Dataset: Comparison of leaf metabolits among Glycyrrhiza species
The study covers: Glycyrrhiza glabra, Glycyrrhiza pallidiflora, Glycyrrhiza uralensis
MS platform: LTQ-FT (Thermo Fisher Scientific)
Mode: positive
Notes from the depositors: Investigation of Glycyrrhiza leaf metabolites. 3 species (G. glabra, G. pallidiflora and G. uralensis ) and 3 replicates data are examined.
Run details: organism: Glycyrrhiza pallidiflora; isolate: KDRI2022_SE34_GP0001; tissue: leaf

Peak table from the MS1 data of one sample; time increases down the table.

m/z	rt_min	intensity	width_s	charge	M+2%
391.190	25.35	4.0e4	7	-	-
393.668	25.35	3.2e4	9	-	-
991.466	25.35	3.2e4	11	-	-
383.181	25.35	2.5e4	12	-	-
409.074	25.35	2.5e4	14	-	-
639.346	25.35	2.4e4	9	-	-
200.107	25.35	2.1e4	7	-	-
391.197	25.35	2.0e4	12	-	-
775.264	25.38	8.3e4	11	1	-
770.309	25.38	8.3e4	9	1	-
593.257	25.38	8.1e4	9	2	-
765.337	25.38	6.0e4	9	-	-
765.361	25.38	4.8e4	9	-	-
467.144	25.38	3.2e4	11	-	-
387.092	25.38	2.7e4	14	-	-
202.583	25.38	2.3e4	9	-	-
200.106	25.38	2.2e4	11	-	-
786.263	25.38	2.0e4	9	-	-
595.207	25.38	1.9e4	8	-	-
791.259	25.42	8.2e4	12	1	-
786.304	25.42	7.3e4	14	-	-
696.290	25.42	3.9e4	8	-	-
371.097	25.42	2.5e4	11	-	-
404.119	25.42	2.5e4	9	-	-
388.124	25.42	2.2e4	19	-	-
791.218	25.42	2.1e4	11	-	-
847.358	25.42	2.0e4	10	-	-
314.106	25.42	2.0e4	7	-	-
465.173	25.48	2.5e4	11	-	-
985.317	25.48	2.2e4	6	-	-
380.032	25.50	6.9e4	9	-	-
409.074	25.50	5.9e4	13	1	-
404.119	25.50	5.4e4	11	1	-
408.223	25.50	2.9e4	7	-	-
413.178	25.50	2.7e4	4	-	-
989.219	25.50	2.2e4	10	1	-
496.247	25.50	2.1e4	8	-	-
290.569	25.53	6.0e4	9	-	-
395.131	25.53	2.6e4	7	-	-
404.154	25.55	2.9e4	6	-	-
